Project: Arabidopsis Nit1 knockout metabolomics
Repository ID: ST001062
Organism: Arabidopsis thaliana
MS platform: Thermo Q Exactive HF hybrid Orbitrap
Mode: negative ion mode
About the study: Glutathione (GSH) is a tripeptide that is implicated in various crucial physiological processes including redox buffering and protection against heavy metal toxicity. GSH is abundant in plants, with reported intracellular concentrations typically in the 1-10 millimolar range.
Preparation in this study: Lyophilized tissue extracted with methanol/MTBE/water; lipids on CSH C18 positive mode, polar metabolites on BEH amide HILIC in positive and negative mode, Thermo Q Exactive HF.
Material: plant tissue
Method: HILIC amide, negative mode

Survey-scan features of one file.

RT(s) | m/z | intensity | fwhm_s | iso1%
341 | 401.1093 | 7.7e5 | 2 | 22
341 | 306.9624 | 7.4e5 | 3 | -
341 | 365.1243 | 3.9e5 | 2 | -
342 | 91.0025 | 2.0e6 | 5 | -
342 | 187.8604 | 1.2e6 | 2 | -
342 | 214.8796 | 9.6e5 | 2 | -
342 | 189.8574 | 8.6e5 | 2 | -
342 | 241.8987 | 4.8e5 | 2 | -
342 | 197.8075 | 4.5e5 | 2 | -
342 | 195.8104 | 3.8e5 | 2 | -
342 | 351.8614 | 3.0e5 | 2 | -
343 | 160.8411 | 5.5e5 | 3 | -
343 | 162.8382 | 5.0e5 | 3 | -
344 | 100.9324 | 9.4e5 | 6 | -
344 | 223.0286 | 6.0e5 | 2 | -
344 | 105.0136 | 2.4e6 | 4 | -
344 | 424.0384 | 1.8e6 | 4 | 19
344 | 422.0186 | 1.4e6 | 2 | -
344 | 320.9593 | 1.1e6 | 4 | -
344 | 518.0134 | 9.2e5 | 4 | 9
344 | 95.9513 | 8.2e5 | 3 | -
344 | 194.9270 | 8.1e5 | 4 | -
344 | 241.0023 | 8.1e5 | 4 | -
344 | 105.2620 | 7.8e5 | 3 | -
344 | 105.5103 | 6.9e5 | 3 | -
344 | 452.0193 | 6.3e5 | 4 | -
344 | 74.9886 | 6.3e5 | 3 | -
344 | 95.9494 | 5.5e5 | 3 | -
344 | 74.9900 | 4.2e5 | 3 | -
344 | 105.5125 | 4.1e5 | 4 | -
344 | 98.9547 | 3.6e5 | 4 | -
344 | 421.2024 | 3.2e5 | 4 | -
344 | 105.2644 | 3.1e5 | 4 | -
344 | 257.9936 | 2.9e5 | 2 | -
345 | 178.0359 | 1.1e6 | 4 | -
345 | 207.0507 | 4.8e5 | 3 | -
345 | 315.8851 | 5.4e5 | 1 | -
345 | 134.8936 | 5.0e5 | 5 | -
346 | 85.0282 | 6.6e5 | 4 | -
346 | 593.1528 | 3.9e5 | 3 | 40
346 | 256.0197 | 6.6e5 | 9 | -
346 | 135.0111 | 4.1e5 | 9 | -
347 | 623.1628 | 1.6e6 | 3 | 29
347 | 195.0292 | 9.2e5 | 5 | 10
347 | 237.0082 | 3.3e5 | 8 | 24
347 | 223.0246 | 3.2e6 | 8 | 11
347 | 111.0076 | 1.9e6 | 9 | -
347 | 833.5203 | 1.8e6 | 3 | 44
347 | 371.1351 | 7.1e5 | 3 | 19
347 | 83.0126 | 3.7e5 | 3 | -
348 | 429.1773 | 2.7e5 | 3 | 25
348 | 129.0183 | 3.6e6 | 3 | 6
348 | 831.5053 | 2.0e6 | 3 | 49
348 | 133.0496 | 1.4e6 | 7 | 6
348 | 147.0653 | 4.6e5 | 8 | 6
348 | 175.0605 | 3.7e5 | 6 | -
348 | 103.0025 | 3.0e5 | 10 | -
348 | 181.0170 | 2.8e5 | 8 | -
349 | 431.1198 | 4.1e6 | 3 | 19
349 | 385.1145 | 3.0e6 | 3 | 17
349 | 89.0232 | 7.1e5 | 4 | -
349 | 325.0780 | 5.6e5 | 6 | 14
349 | 448.1103 | 5.3e5 | 3 | 18
349 | 203.0127 | 3.8e5 | 3 | -
349 | 161.0447 | 3.2e5 | 8 | -
349 | 242.0518 | 2.9e5 | 8 | -
349 | 91.0025 | 2.1e6 | 7 | -
349 | 487.1253 | 1.7e6 | 3 | 25
349 | 132.8668 | 4.8e5 | 3 | -
349 | 94.9796 | 4.4e5 | 1 | -
349 | 221.1181 | 3.6e5 | 3 | 14
349 | 175.0241 | 3.3e5 | 10 | -
349 | 228.0372 | 3.0e5 | 8 | -
350 | 365.0365 | 3.4e5 | 6 | 16
350 | 473.2033 | 2.9e5 | 4 | 37
350 | 99.0076 | 3.5e6 | 9 | -
350 | 498.1625 | 2.7e6 | 3 | 23
350 | 544.1680 | 2.6e6 | 3 | 25
350 | 561.1583 | 9.7e5 | 3 | 27
350 | 347.0259 | 8.3e5 | 6 | 14
350 | 242.0154 | 3.1e5 | 9 | -
350 | 224.0047 | 2.8e5 | 9 | -
351 | 129.0183 | 3.9e6 | 4 | -
351 | 310.0936 | 7.1e5 | 3 | 14
351 | 101.0232 | 5.6e5 | 6 | -
351 | 534.1392 | 3.8e5 | 3 | -
351 | 187.8604 | 3.6e5 | 3 | -
351 | 112.9845 | 3.4e5 | 7 | -
351 | 113.0233 | 3.0e5 | 8 | -
351 | 197.8074 | 2.8e5 | 2 | -
351 | 214.8796 | 2.8e5 | 3 | -
351 | 594.1514 | 2.8e5 | 3 | -
351 | 94.9796 | 2.4e6 | 2 | -
351 | 365.1243 | 1.7e6 | 6 | 24
351 | 535.1463 | 6.3e5 | 4 | 31
351 | 185.0310 | 3.7e5 | 8 | -
351 | 87.0075 | 3.1e5 | 10 | -
351 | 100.0028 | 3.0e5 | 9 | -
351 | 208.9855 | 2.9e5 | 8 | -
351 | 838.2436 | 2.8e5 | 2 | 51
352 | 197.0662 | 2.4e6 | 5 | 6
352 | 287.0082 | 2.0e6 | 3 | 6
352 | 179.0555 | 9.6e5 | 9 | 8
352 | 89.0232 | 7.2e5 | 5 | -
352 | 241.9985 | 5.5e5 | 2 | -
352 | 116.9274 | 4.6e5 | 8 | -
352 | 115.0025 | 4.2e5 | 7 | -
352 | 134.8640 | 4.2e5 | 7 | -
352 | 492.1045 | 3.5e5 | 2 | -
352 | 94.9797 | 1.2e6 | 3 | -
352 | 132.8668 | 6.2e5 | 5 | -
352 | 435.0606 | 3.1e5 | 2 | -
353 | 191.0192 | 3.3e6 | 12 | 7
353 | 460.1322 | 2.1e6 | 4 | 20
353 | 91.0024 | 1.9e6 | 4 | -
353 | 147.0289 | 3.4e5 | 12 | -
353 | 187.9412 | 3.2e5 | 5 | -
354 | 231.9315 | 1.0e6 | 13 | -
354 | 289.0566 | 4.0e5 | 7 | -
354 | 480.0004 | 3.1e5 | 6 | -
354 | 406.0310 | 6.9e5 | 3 | -
354 | 120.9953 | 2.9e5 | 7 | -
354 | 593.1522 | 3.9e6 | 3 | 33
355 | 533.1670 | 4.8e5 | 3 | -
355 | 208.0284 | 4.0e5 | 3 | -
355 | 549.1104 | 3.6e5 | 4 | -
355 | 451.1467 | 3.3e5 | 3 | -
355 | 226.0685 | 2.8e5 | 5 | -
355 | 165.0504 | 2.7e5 | 6 | -
356 | 383.0626 | 4.6e5 | 3 | -
356 | 239.0560 | 2.8e5 | 3 | -
356 | 84.7693 | 3.1e6 | 5 | -
356 | 71.0125 | 3.1e6 | 6 | -
356 | 115.0023 | 3.0e6 | 5 | 3
356 | 75.4618 | 2.1e6 | 3 | -
356 | 438.9979 | 2.0e6 | 8 | 31
356 | 193.0136 | 1.3e6 | 4 | -
356 | 163.0391 | 8.1e5 | 5 | -
356 | 207.0296 | 7.6e5 | 4 | -
356 | 75.5733 | 6.4e5 | 3 | -
356 | 75.4632 | 6.4e5 | 3 | -
356 | 169.7881 | 6.3e5 | 3 | -
356 | 513.0890 | 6.2e5 | 5 | -
356 | 701.1349 | 5.7e5 | 5 | 46
356 | 85.0202 | 5.4e5 | 5 | -
356 | 323.0415 | 3.9e5 | 2 | -
356 | 169.7927 | 3.7e5 | 3 | -
356 | 68.0062 | 3.7e5 | 3 | -
356 | 135.0441 | 3.6e5 | 4 | -
356 | 132.7749 | 2.9e5 | 6 | -
357 | 164.0470 | 3.4e6 | 4 | -
357 | 208.0373 | 3.1e6 | 4 | 12
357 | 121.0284 | 2.9e6 | 5 | 6
357 | 321.0619 | 2.6e6 | 4 | 18
357 | 91.0025 | 1.9e6 | 7 | -
357 | 519.0998 | 9.6e5 | 6 | -
357 | 85.0186 | 8.5e5 | 5 | -
357 | 179.0707 | 8.4e5 | 4 | -
357 | 71.0114 | 6.5e5 | 7 | -
357 | 337.3587 | 3.1e5 | 4 | -
357 | 371.1353 | 8.4e5 | 3 | -
357 | 324.0490 | 2.9e5 | 4 | -
357 | 119.0490 | 2.9e5 | 4 | -
357 | 237.0403 | 2.7e5 | 4 | -
357 | 337.1506 | 6.8e5 | 3 | -
358 | 420.0322 | 7.4e5 | 2 | -
358 | 283.0859 | 7.0e5 | 6 | -
358 | 340.7984 | 3.1e5 | 4 | -
358 | 98.9547 | 1.5e6 | 4 | -
358 | 817.1459 | 1.2e6 | 2 | 40
358 | 119.2660 | 9.1e5 | 3 | -
358 | 176.9162 | 5.8e5 | 4 | -
358 | 196.9228 | 5.4e5 | 5 | -
358 | 119.2687 | 4.6e5 | 3 | -
359 | 557.0220 | 9.1e5 | 2 | -
359 | 575.0329 | 3.8e5 | 2 | -
359 | 61.9870 | 4.1e6 | 2 | -
359 | 226.8618 | 7.4e5 | 2 | -
359 | 310.0935 | 3.6e5 | 3 | -
360 | 224.8659 | 3.8e6 | 2 | -
360 | 144.9084 | 5.1e5 | 2 | -
361 | 527.0112 | 2.6e6 | 3 | 21
361 | 111.7633 | 2.2e6 | 3 | -
361 | 111.7658 | 1.1e6 | 3 | -
361 | 787.1352 | 7.0e5 | 3 | 26
361 | 379.9426 | 6.7e5 | 3 | -
361 | 895.1171 | 6.6e5 | 2 | 49
361 | 545.0223 | 6.5e5 | 3 | -
361 | 285.0012 | 5.0e5 | 2 | -
361 | 815.1603 | 5.0e5 | 2 | 18
361 | 320.9592 | 3.9e5 | 4 | -
361 | 112.0141 | 3.6e5 | 2 | -
361 | 258.0621 | 3.4e5 | 3 | -
361 | 95.9513 | 3.3e5 | 3 | -
361 | 207.0506 | 3.2e5 | 3 | -
361 | 338.9683 | 2.9e5 | 3 | -
361 | 369.0829 | 1.5e6 | 3 | -
361 | 205.0436 | 5.1e5 | 3 | -
361 | 372.0430 | 4.0e5 | 3 | -
362 | 496.0787 | 1.6e6 | 3 | 23
362 | 293.0705 | 4.6e5 | 15 | -
362 | 137.9856 | 4.1e5 | 3 | -
362 | 485.9877 | 5.1e5 | 2 | -
362 | 101.5075 | 3.9e5 | 2 | -
362 | 182.9963 | 6.1e5 | 4 | -
363 | 99.0075 | 1.7e6 | 3 | -
364 | 439.1614 | 1.0e6 | 6 | 23
364 | 91.0025 | 2.1e6 | 9 | -
364 | 535.1465 | 4.9e5 | 4 | 31
364 | 132.8668 | 4.5e5 | 5 | -
365 | 323.0887 | 1.1e6 | 2 | 14
365 | 116.9274 | 3.8e5 | 12 | -
365 | 175.0241 | 3.3e5 | 10 | -
365 | 129.0183 | 2.7e6 | 3 | 7
365 | 139.9979 | 4.9e5 | 3 | 13
366 | 142.9976 | 3.0e6 | 10 | 6
366 | 191.0192 | 2.7e6 | 7 | 6
366 | 133.0496 | 1.4e6 | 7 | -
366 | 112.9869 | 1.0e6 | 10 | -
366 | 115.0024 | 5.9e5 | 6 | -
366 | 145.0133 | 5.9e5 | 11 | -
366 | 85.0282 | 5.4e5 | 7 | -
366 | 89.0232 | 5.4e5 | 8 | -
366 | 469.1388 | 4.7e5 | 2 | 23
366 | 593.1525 | 3.9e5 | 2 | 35
366 | 463.1729 | 3.7e5 | 2 | -
366 | 147.0289 | 3.2e5 | 10 | -
366 | 174.0118 | 2.9e5 | 10 | -
366 | 87.0075 | 2.7e5 | 9 | -
366 | 100.0028 | 2.7e5 | 9 | -
366 | 99.0076 | 2.2e6 | 6 | 5
366 | 659.1239 | 1.5e6 | 3 | 32
366 | 111.0076 | 1.2e6 | 7 | -
366 | 416.1216 | 7.2e5 | 2 | -
366 | 361.1146 | 6.4e5 | 2 | 15
366 | 161.0083 | 4.7e5 | 5 | -
366 | 236.0563 | 4.2e5 | 8 | -
366 | 237.0251 | 3.6e5 | 10 | 7
366 | 208.9856 | 2.7e5 | 9 | -
367 | 478.0885 | 2.7e5 | 3 | -
367 | 463.0492 | 1.1e6 | 2 | 19
367 | 418.0853 | 9.1e5 | 2 | 19
367 | 132.8668 | 4.7e5 | 6 | -
367 | 267.0739 | 3.6e5 | 5 | -
367 | 137.9856 | 3.1e5 | 3 | -
367 | 134.8640 | 3.0e5 | 9 | -
368 | 341.1243 | 1.8e6 | 5 | 19
368 | 112.9845 | 3.3e5 | 11 | 15
368 | 514.1571 | 3.1e5 | 2 | 23
369 | 173.0084 | 3.8e6 | 10 | -
369 | 345.1095 | 5.7e5 | 3 | 15
369 | 325.0780 | 5.6e5 | 8 | 14
369 | 347.0259 | 5.0e5 | 6 | 15
369 | 242.0154 | 4.9e5 | 9 | -
370 | 236.0047 | 3.0e6 | 10 | 7
370 | 446.1164 | 6.4e5 | 3 | 17
370 | 85.0283 | 4.2e5 | 3 | -
370 | 224.0047 | 3.8e5 | 9 | -
370 | 549.0863 | 2.9e5 | 3 | 30
370 | 500.1570 | 2.2e6 | 4 | 28
370 | 355.1038 | 7.8e5 | 6 | 20
370 | 495.0756 | 4.5e5 | 2 | 19
371 | 187.8606 | 5.8e5 | 2 | -
371 | 214.8797 | 4.2e5 | 2 | -
371 | 189.8574 | 3.2e5 | 2 | -
371 | 339.1085 | 3.0e5 | 4 | 20
371 | 163.0240 | 2.9e5 | 13 | -
372 | 427.0616 | 5.0e5 | 2 | -
372 | 481.1736 | 3.0e5 | 3 | 18
372 | 144.9224 | 2.9e5 | 4 | -
372 | 223.0247 | 1.5e6 | 10 | -
372 | 357.1197 | 1.2e6 | 2 | -
372 | 100.9324 | 1.1e6 | 3 | -
372 | 115.9196 | 3.3e5 | 2 | -
372 | 173.9254 | 3.0e5 | 1 | -
372 | 550.1610 | 3.3e6 | 3 | 20
372 | 293.9748 | 2.9e6 | 7 | -
372 | 368.0661 | 1.3e6 | 7 | -
372 | 217.0347 | 1.2e6 | 3 | -
372 | 191.8043 | 9.0e5 | 2 | -
372 | 81.9514 | 6.7e5 | 1 | -
372 | 384.0610 | 5.7e5 | 3 | -
372 | 96.5207 | 5.6e5 | 1 | -
373 | 190.7982 | 1.5e6 | 2 | -
373 | 106.9796 | 8.3e5 | 5 | -
374 | 193.3074 | 2.1e6 | 4 | -
374 | 194.7941 | 2.0e6 | 4 | -
374 | 196.3305 | 1.6e6 | 3 | -
374 | 97.2782 | 1.5e6 | 4 | -
374 | 81.9518 | 8.9e5 | 3 | -
374 | 80.9626 | 3.9e5 | 2 | -
374 | 97.2763 | 2.8e6 | 4 | -
374 | 191.8079 | 1.7e6 | 2 | -
374 | 93.9717 | 1.5e6 | 5 | -
374 | 122.9747 | 1.3e6 | 4 | -
374 | 533.1445 | 1.1e6 | 2 | -
374 | 193.3106 | 1.0e6 | 5 | -
375 | 79.9545 | 4.0e6 | 4 | -
375 | 197.3765 | 2.2e6 | 3 | -
375 | 190.8045 | 2.1e6 | 3 | -
375 | 196.3277 | 1.1e6 | 3 | -
375 | 80.9638 | 9.1e5 | 3 | -
376 | 528.1761 | 8.3e5 | 3 | -
376 | 96.5189 | 6.5e5 | 8 | -
376 | 374.1129 | 4.3e6 | 8 | 20
376 | 374.0769 | 2.4e6 | 8 | -
377 | 432.1550 | 3.5e6 | 4 | -
377 | 388.0828 | 1.3e6 | 3 | -
377 | 365.1243 | 6.3e5 | 3 | -
377 | 404.0873 | 5.3e5 | 7 | -
377 | 96.5207 | 4.4e5 | 4 | -
377 | 100.9325 | 1.3e6 | 5 | -
377 | 194.7917 | 5.2e5 | 3 | -
377 | 535.1490 | 4.9e5 | 2 | -
378 | 197.3694 | 4.1e5 | 2 | -
378 | 530.0824 | 2.8e5 | 2 | -
378 | 144.9224 | 4.4e5 | 5 | -
379 | 506.1191 | 6.0e5 | 2 | -
379 | 99.0075 | 5.9e5 | 3 | -
379 | 473.2032 | 4.0e5 | 2 | -
379 | 173.9254 | 3.7e5 | 5 | -
379 | 129.9353 | 3.5e5 | 3 | -
379 | 115.9196 | 2.8e5 | 11 | -
379 | 133.0496 | 1.2e6 | 4 | -
379 | 194.0953 | 1.1e6 | 5 | -
379 | 189.8575 | 7.4e5 | 7 | -
380 | 523.1611 | 2.1e6 | 3 | 23
380 | 129.0182 | 1.1e6 | 4 | -
380 | 214.8797 | 6.6e5 | 8 | -
380 | 663.2094 | 4.0e6 | 2 | 31
380 | 514.1573 | 2.0e6 | 2 | 26
380 | 531.1000 | 1.3e6 | 4 | 23
380 | 468.1516 | 9.2e5 | 2 | 22
380 | 231.9317 | 8.9e5 | 14 | -
380 | 224.0642 | 6.4e5 | 6 | -
380 | 132.8668 | 4.6e5 | 12 | -
380 | 693.2206 | 4.5e5 | 2 | 40
380 | 242.0518 | 4.4e5 | 11 | -
380 | 71.0125 | 4.0e5 | 6 | -
380 | 544.1679 | 3.4e5 | 2 | -
380 | 323.1352 | 2.9e5 | 3 | -
381 | 85.0282 | 2.9e5 | 5 | -
382 | 150.0412 | 5.8e5 | 3 | -
382 | 179.0556 | 3.3e5 | 12 | -
382 | 189.0302 | 2.8e5 | 3 | -
382 | 666.2454 | 2.2e6 | 2 | 32
382 | 411.0883 | 1.9e6 | 7 | 17
382 | 427.1978 | 9.5e5 | 2 | 26
382 | 473.2036 | 6.6e5 | 2 | 21
382 | 139.9836 | 5.9e5 | 2 | -
382 | 427.0620 | 5.8e5 | 7 | 9
382 | 471.1876 | 4.4e5 | 2 | -
382 | 534.1830 | 3.2e5 | 2 | -
382 | 356.1023 | 3.0e5 | 4 | -
383 | 812.3207 | 6.7e5 | 4 | 54
383 | 262.0371 | 2.7e5 | 16 | -
384 | 617.2630 | 1.2e6 | 5 | 35
385 | 101.0232 | 4.1e5 | 7 | -
385 | 144.0292 | 3.3e5 | 1 | -
385 | 335.1353 | 8.1e5 | 3 | 18
385 | 528.1765 | 4.5e5 | 3 | 29
386 | 223.0974 | 6.0e5 | 3 | 13
386 | 366.0504 | 4.1e5 | 3 | 12
386 | 258.0622 | 3.0e5 | 3 | -
386 | 179.1072 | 2.7e5 | 4 | 10
386 | 236.0048 | 2.3e6 | 15 | -
386 | 99.0076 | 1.4e6 | 10 | -
386 | 353.0730 | 7.2e5 | 9 | -
386 | 111.0076 | 6.9e5 | 9 | -
386 | 89.0232 | 4.4e5 | 14 | -
386 | 71.0125 | 4.4e5 | 7 | -
386 | 325.0781 | 4.3e5 | 14 | -
386 | 327.1301 | 4.2e5 | 2 | 15
386 | 672.1437 | 3.3e5 | 5 | 37
386 | 115.0025 | 3.0e5 | 12 | -
387 | 330.0471 | 4.2e6 | 7 | 14
387 | 91.0026 | 1.7e6 | 4 | -
387 | 546.1773 | 1.6e6 | 3 | 22
387 | 609.1475 | 1.5e6 | 3 | 32
387 | 351.1202 | 1.4e6 | 2 | 18
387 | 336.0578 | 1.3e6 | 3 | 13
387 | 804.2051 | 1.2e6 | 3 | 41
387 | 500.1572 | 9.3e5 | 3 | 32
387 | 323.1352 | 9.2e5 | 2 | 16
387 | 423.0947 | 7.4e5 | 6 | 14
387 | 414.1161 | 6.0e5 | 2 | 17
387 | 695.2144 | 4.5e5 | 3 | 28
387 | 112.9868 | 4.5e5 | 11 | 4
387 | 228.0373 | 4.3e5 | 9 | -
387 | 99.0440 | 4.2e5 | 9 | -
387 | 473.1671 | 3.7e5 | 3 | 24
387 | 516.1763 | 3.6e5 | 3 | -
387 | 166.0172 | 1.3e6 | 3 | 5
388 | 100.9324 | 5.4e5 | 3 | -
389 | 264.0880 | 5.8e5 | 3 | 12
390 | 252.1468 | 4.9e5 | 2 | 11
390 | 369.0831 | 1.4e6 | 4 | 18
391 | 112.9845 | 3.3e5 | 5 | -
391 | 242.0155 | 4.8e5 | 14 | -
391 | 404.0696 | 4.3e5 | 2 | 12
